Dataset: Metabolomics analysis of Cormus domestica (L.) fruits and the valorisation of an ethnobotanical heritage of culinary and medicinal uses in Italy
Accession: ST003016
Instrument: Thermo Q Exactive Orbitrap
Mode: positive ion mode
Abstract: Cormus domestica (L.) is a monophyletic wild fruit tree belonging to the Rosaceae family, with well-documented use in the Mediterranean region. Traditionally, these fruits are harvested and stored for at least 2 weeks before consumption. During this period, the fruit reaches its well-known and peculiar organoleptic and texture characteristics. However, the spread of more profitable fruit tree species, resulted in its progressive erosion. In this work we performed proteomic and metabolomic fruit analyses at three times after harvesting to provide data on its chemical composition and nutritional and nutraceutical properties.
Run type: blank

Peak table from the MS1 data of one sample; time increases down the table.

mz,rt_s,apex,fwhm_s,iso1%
107.0282,24,4.2e5,2,-
97.0075,24,4.2e5,2,-
162.0338,24,3.0e5,1,-
78.9968,24,2.8e5,1,-
180.9014,24,1.6e6,2,-
106.9630,24,1.5e6,2,-
128.0191,24,1.5e6,2,-
171.9915,24,1.5e6,2,-
179.9025,24,1.3e6,2,-
147.0136,24,1.2e6,2,-
137.0293,24,1.2e6,2,-
132.9025,24,1.2e6,2,-
142.0347,24,1.2e6,2,-
228.9076,24,9.5e5,2,-
214.9282,24,8.3e5,2,-
176.9705,24,7.4e5,2,-
110.0085,24,5.2e5,2,-
174.9915,24,5.1e5,2,-
186.9580,24,4.5e5,2,-
208.9547,24,4.3e5,2,-
140.9614,24,3.9e5,3,-
164.9288,24,3.8e5,2,-
162.0072,24,3.7e5,2,-
223.9285,24,3.7e5,2,-
256.9082,24,3.5e5,2,-
194.9809,24,2.7e5,1,-
181.9026,25,2.2e6,2,-
200.9126,25,2.2e6,2,-
181.0017,25,1.9e6,2,-
141.0136,25,1.8e6,2,-
138.9912,25,1.8e6,2,-
113.0187,25,1.7e6,2,-
155.0292,25,1.7e6,2,-
86.9926,25,1.4e6,2,-
191.0224,25,1.4e6,2,-
120.0196,25,1.2e6,2,-
232.9278,25,1.2e6,2,-
154.9072,25,1.1e6,2,-
132.9980,25,1.0e6,2,-
88.9524,25,7.5e5,2,-
214.9172,25,6.9e5,2,-
165.0242,25,6.8e5,2,-
123.0136,25,6.7e5,2,-
88.9910,25,6.6e5,2,-
151.0449,25,6.4e5,2,-
178.9013,25,5.9e5,2,-
246.9435,25,4.7e5,1,-
123.0031,25,4.7e5,2,-
131.9612,25,4.5e5,4,-
195.0174,25,4.3e5,2,-
199.9132,25,4.2e5,1,-
242.9289,25,4.2e5,2,-
193.0017,25,3.6e5,2,-
172.9424,25,3.4e5,2,-
152.9469,26,5.0e5,3,-
304.2608,26,1.4e6,2,24
171.0622,26,5.0e5,3,-
220.9343,26,4.9e5,1,-
215.1250,26,2.6e5,4,-
173.0781,26,1.5e6,3,-
156.0419,26,1.1e6,3,-
157.0832,26,9.3e5,3,-
214.9740,26,5.8e5,2,-
145.0259,26,5.4e5,2,-
413.2658,26,5.1e5,4,-
200.9584,26,4.5e5,1,-
164.9973,26,4.3e5,2,-
142.9385,26,4.1e5,2,-
211.0026,26,4.1e5,2,-
195.0986,26,3.7e5,2,-
181.0828,26,3.2e5,2,-
288.9217,26,3.1e5,1,-
301.1407,26,3.0e5,2,-
180.1355,26,2.7e5,2,-
82.9447,26,2.6e5,1,-
429.2398,26,2.6e5,1,-
80.9477,27,8.2e5,2,-
112.0504,27,3.8e5,6,-
104.1068,27,1.0e6,2,-
217.1041,27,6.2e5,4,-
172.0939,27,5.2e5,1,-
164.1279,27,1.2e6,2,-
90.0912,27,4.9e5,4,-
106.0861,28,9.7e5,3,-
153.0544,28,8.6e5,5,-
150.1123,28,3.4e5,4,-
227.9379,28,3.3e5,3,-
203.0523,28,7.1e5,3,-
144.9973,29,1.8e6,30,-
127.0725,29,1.6e6,2,-
171.9959,29,2.9e5,7,-
148.0966,29,2.5e5,144,-
144.1017,29,6.3e5,2,-
365.1051,29,4.3e5,1,-
136.0616,30,1.9e6,1,-
88.1119,30,1.5e6,2,-
222.1122,30,1.0e6,3,-
154.0441,30,9.0e5,2,-
152.0564,30,8.0e5,2,-
224.1278,30,7.1e5,2,-
86.0963,30,5.0e5,2,-
128.0704,30,4.4e5,238,-
133.0606,30,4.1e5,3,-
179.1175,30,3.9e5,1,-
168.1016,30,3.6e5,2,-
157.0858,30,3.4e5,197,-
130.1225,30,2.5e5,3,-
210.1122,30,8.4e5,2,-
108.0806,30,7.1e5,2,-
139.0500,30,6.6e5,2,-
138.0912,30,6.1e5,2,-
166.0861,30,5.2e5,2,-
152.0704,30,4.8e5,5,-
180.1017,30,4.4e5,3,-
146.1173,30,3.2e5,2,-
169.0969,30,3.0e5,410,-
150.0912,30,2.7e5,1,-
136.1119,30,1.6e6,3,-
113.0595,30,1.1e6,313,-
89.0595,30,1.0e6,6,-
161.9810,30,8.1e5,382,-
210.1486,30,8.0e5,2,-
138.0547,30,7.6e5,238,-
166.1224,30,6.3e5,3,-
136.0755,30,4.8e5,71,-
152.1068,30,4.7e5,3,-
196.1329,30,4.4e5,2,-
155.0701,30,3.7e5,186,-
185.0417,30,3.3e5,12,-
146.1537,30,7.0e5,3,-
240.1802,30,3.4e5,5,-
231.0836,30,2.8e5,3,-
145.9897,31,6.7e5,10,-
152.1279,31,6.6e5,4,-
191.0225,31,5.5e5,3,-
156.1381,31,3.5e5,3,-
209.9818,31,2.6e5,11,-
208.1330,31,8.8e5,3,-
144.0653,31,3.7e5,228,-
136.9894,31,2.0e6,6,-
127.9791,31,1.3e6,9,-
175.0254,31,6.5e5,7,-
126.9813,31,6.4e5,5,-
151.0050,31,6.0e5,3,-
154.9554,31,4.3e5,5,-
132.9828,31,3.1e5,7,-
176.9742,32,8.2e5,7,-
158.0123,32,6.0e5,6,-
143.0701,32,5.4e5,406,-
196.1541,32,4.8e5,9,-
175.9883,32,4.4e5,16,-
141.0024,32,3.6e5,15,-
184.9887,32,3.0e5,13,-
119.9867,32,2.7e5,5,-
174.0320,32,3.6e5,8,-
157.0176,34,6.0e5,183,-
158.0168,34,5.4e5,182,-
160.0128,34,3.9e5,186,-
161.0097,34,4.1e5,155,-
259.1471,35,2.8e5,147,-
153.0544,35,7.9e5,2,-
327.3365,35,3.2e5,108,-
168.0132,35,2.5e5,14,-
152.0471,36,1.2e6,213,-
436.3417,36,6.2e5,167,-
148.9756,37,1.2e6,3,-
153.0544,37,7.6e5,1,-
146.0809,37,7.6e5,252,-
153.0544,39,1.0e6,1,-
139.0388,39,8.0e5,46,-
284.2662,39,6.4e5,145,-
149.0595,39,2.6e5,273,-
148.9756,39,1.4e6,3,-
136.9530,40,9.9e5,119,-
153.0544,40,7.8e5,2,-
152.9690,40,4.3e5,6,-
108.9581,40,3.8e5,121,-
195.9662,40,2.8e5,108,-
186.0117,41,3.1e5,22,-
209.9818,41,2.7e5,84,-
191.9715,42,2.0e6,9,-
201.0234,42,8.9e5,6,-
75.0439,42,7.9e5,6,-
185.0125,42,3.4e5,46,-
146.9738,42,2.8e5,8,-
177.9921,42,1.9e6,6,-
163.0179,42,7.4e5,6,-
168.9972,42,4.6e5,6,-
135.0230,42,3.2e5,6,-
200.9721,43,6.0e5,125,-
324.2167,43,2.7e5,121,-
155.9741,43,3.5e5,6,-
186.9924,44,6.0e5,5,-
153.0544,44,8.2e5,6,-
168.0132,47,3.0e5,117,-
170.9814,48,2.6e5,122,-
148.9756,48,1.2e6,10,-
114.9714,52,3.7e5,109,-
86.9926,53,3.2e5,135,-
154.0441,53,4.6e5,189,-
153.0544,58,9.5e5,12,-
148.9756,59,1.4e6,17,-
153.0545,67,8.9e5,10,-
227.9379,68,2.9e5,135,-
148.9756,68,1.4e6,3,-
143.0336,71,5.2e5,202,-
148.9756,72,1.4e6,6,-
128.9505,78,4.1e5,107,-
297.0821,78,2.7e5,138,-
153.0544,78,8.3e5,8,-
130.9816,79,5.0e5,119,-
141.0544,82,3.5e5,317,-
160.0754,82,2.5e5,277,-
153.0544,83,9.5e5,3,-
139.0388,83,7.7e5,81,-
136.0616,83,2.6e5,237,-
206.0445,83,1.1e6,72,-
123.0438,83,1.0e6,264,-
111.0439,83,8.5e5,301,-
164.0339,83,5.3e5,106,-
132.9980,83,2.5e5,128,-
153.0544,84,8.0e5,2,-
153.0544,88,8.2e5,3,-
99.0803,89,1.2e6,285,-
269.2108,90,2.6e5,361,-
124.0967,91,6.1e5,200,-
135.9452,92,3.2e5,117,-
148.9756,94,1.4e6,41,-
129.0656,101,9.0e5,376,-
153.0545,101,9.0e5,16,-
136.0755,101,4.3e5,50,-
167.0704,101,3.0e5,143,-
135.0802,103,4.0e5,264,-
120.9806,103,2.3e6,11,-
153.0545,111,8.9e5,8,-
153.0544,114,7.9e5,2,-
148.0391,114,7.0e5,206,-
153.0544,117,9.0e5,3,-
126.9366,120,2.7e5,131,-
153.0544,120,8.2e5,4,-
123.0551,123,1.6e6,392,-
105.0031,123,8.6e5,132,-
153.0544,123,8.5e5,2,-
153.0544,124,8.6e5,2,-
153.0544,127,8.9e5,3,-
147.9654,131,2.7e5,134,-
148.9756,135,1.4e6,33,-
153.0545,136,9.0e5,10,-
153.0544,139,7.4e5,2,-
153.0545,143,8.9e5,6,-
275.2578,144,3.3e5,452,-
152.1279,145,3.2e5,181,-
153.0544,149,8.7e5,138,-
136.0755,149,3.7e5,4,-
148.9756,151,1.2e6,72,-
136.0754,152,3.4e5,3,-
194.1174,153,1.6e6,247,-
136.0755,155,4.1e5,3,-
139.0388,158,6.8e5,11,-
136.0754,159,4.2e5,6,-
136.0753,163,4.0e5,3,-
142.0861,163,3.0e5,15,-
178.1224,165,9.7e5,135,-
139.0388,169,6.3e5,6,-
139.0387,170,7.7e5,4,-
139.0387,175,6.5e5,5,-
167.0703,178,2.7e5,147,-
139.0387,181,6.4e5,11,-
146.1537,184,4.4e5,48,-
164.9800,186,4.0e5,305,-
153.0071,191,2.6e5,90,-
139.0387,191,5.6e5,4,-
155.0701,192,3.7e5,10,-
231.0836,192,2.9e5,34,-
139.0386,194,6.3e5,2,-
154.9554,194,3.7e5,151,-
240.1802,194,2.9e5,74,-
136.1119,194,8.7e5,77,-
217.1041,194,7.3e5,54,-
139.0387,195,5.7e5,6,-
157.0832,197,1.8e6,64,-
135.1014,198,4.8e5,36,-
164.9770,199,3.1e5,330,-
139.0387,201,4.8e5,2,-
180.1018,202,2.8e5,37,-
136.0755,204,4.2e5,335,-
139.0388,205,5.7e5,14,-
275.1098,207,2.7e5,14,-
153.0519,211,4.0e5,52,-
261.1305,213,5.5e5,20,-
243.0473,213,2.8e5,28,-
239.1485,213,6.5e5,43,-
151.0752,213,4.5e5,343,-
158.1173,215,3.7e5,136,-
199.0573,215,3.8e5,26,-
289.0891,217,2.7e5,11,-
139.0387,218,5.3e5,15,-
275.1098,220,3.6e5,11,-
197.0778,223,3.5e5,60,-
174.1486,223,3.1e5,61,-
227.1750,232,3.0e5,340,-
139.0387,233,4.6e5,4,-
120.0555,233,2.6e5,193,-
225.0729,236,2.6e5,70,-
319.0785,237,2.7e5,125,-
196.0941,238,8.1e5,3,-
156.1017,238,6.8e5,4,-
333.1152,238,6.2e5,8,-
328.1599,238,4.5e5,8,-
169.0464,238,3.1e5,104,-
319.1360,238,6.2e5,8,-
174.1122,238,6.1e5,4,-
139.0388,238,5.5e5,14,-
156.0806,240,8.7e5,27,-
300.2014,242,5.1e5,13,-
283.1749,242,4.0e5,14,-
319.1360,243,7.3e5,5,-
305.1568,243,6.7e5,13,-
167.0672,243,4.8e5,65,-
333.1152,243,7.2e5,5,-
328.1599,243,5.6e5,5,-
314.1806,243,4.6e5,5,-
182.1147,247,5.6e5,3,-
160.1330,247,3.5e5,4,-
171.1017,247,3.1e5,29,-
173.9846,250,1.9e6,8,-
153.0908,254,8.5e5,167,-
273.0941,254,4.6e5,6,-
191.0675,255,5.2e5,30,-
268.1388,255,2.6e5,15,-
111.0803,256,1.0e6,76,-
149.1171,256,3.6e5,29,-
169.0858,257,1.1e6,50,-
173.9846,258,1.9e6,5,-
139.0387,258,4.9e5,7,-
208.1693,260,2.6e5,13,-
363.1621,261,9.1e5,6,-
372.1861,261,1.1e6,6,14
358.2068,261,8.1e5,6,-
377.1414,262,1.3e6,6,17
171.0986,262,1.8e6,28,-
193.0830,262,1.1e6,32,-
211.0936,262,7.1e5,56,-
216.1592,262,4.5e5,32,-
174.0320,262,4.5e5,254,-
173.9847,262,1.9e6,5,-
155.0701,262,4.7e5,77,-
181.0017,262,3.8e5,272,-
344.2276,263,1.2e6,6,-
349.1829,263,9.9e5,6,-
327.2010,263,3.7e5,6,-
139.0387,266,4.3e5,7,-
173.9846,268,1.8e6,7,-
232.1904,268,4.3e5,22,-
172.1693,268,6.0e5,15,-
150.1275,269,5.9e5,27,-
128.1068,270,3.8e5,17,-
223.0727,271,3.3e5,18,-
183.1016,271,9.8e5,129,-
139.0387,272,4.4e5,6,-
155.0674,272,3.1e5,52,-
173.9847,273,1.9e6,13,-
165.0910,273,5.3e5,39,-
144.9820,273,3.1e5,11,-
205.0830,274,4.5e5,23,-
228.1592,274,3.4e5,24,-
176.1431,275,2.6e5,11,-
139.0387,275,4.2e5,3,-
230.1748,275,8.5e5,20,-
121.1010,275,8.1e5,20,-
317.1205,276,5.5e5,7,-
238.2009,276,4.7e5,19,-
185.1171,276,1.8e6,19,-
167.1064,277,1.7e6,21,-
139.1115,277,1.3e6,21,-
225.0883,277,5.1e5,18,-
193.1433,277,4.3e5,21,-
170.1254,277,3.8e5,19,-
152.1149,277,2.6e5,20,-
214.1798,278,8.4e5,21,-
195.0654,278,2.7e5,11,-
108.0887,278,3.1e5,19,-
312.1650,278,3.5e5,6,-
144.9819,279,3.2e5,22,-
156.0419,279,5.4e5,171,-
139.0388,280,4.6e5,22,-
388.2537,280,1.9e6,3,19
393.2091,280,1.3e6,3,21
199.0938,280,2.7e5,19,-
371.2272,280,4.2e5,3,-
385.2064,281,3.2e5,3,-
421.1676,281,1.8e6,3,18
416.2122,281,1.8e6,4,20
402.2330,281,1.5e6,4,20
407.1884,281,1.4e6,3,20
430.2642,281,3.1e5,3,-
399.1858,281,2.9e5,3,-
187.0967,281,2.8e5,140,-
164.1432,283,2.7e5,44,-
139.0751,285,1.1e6,33,-
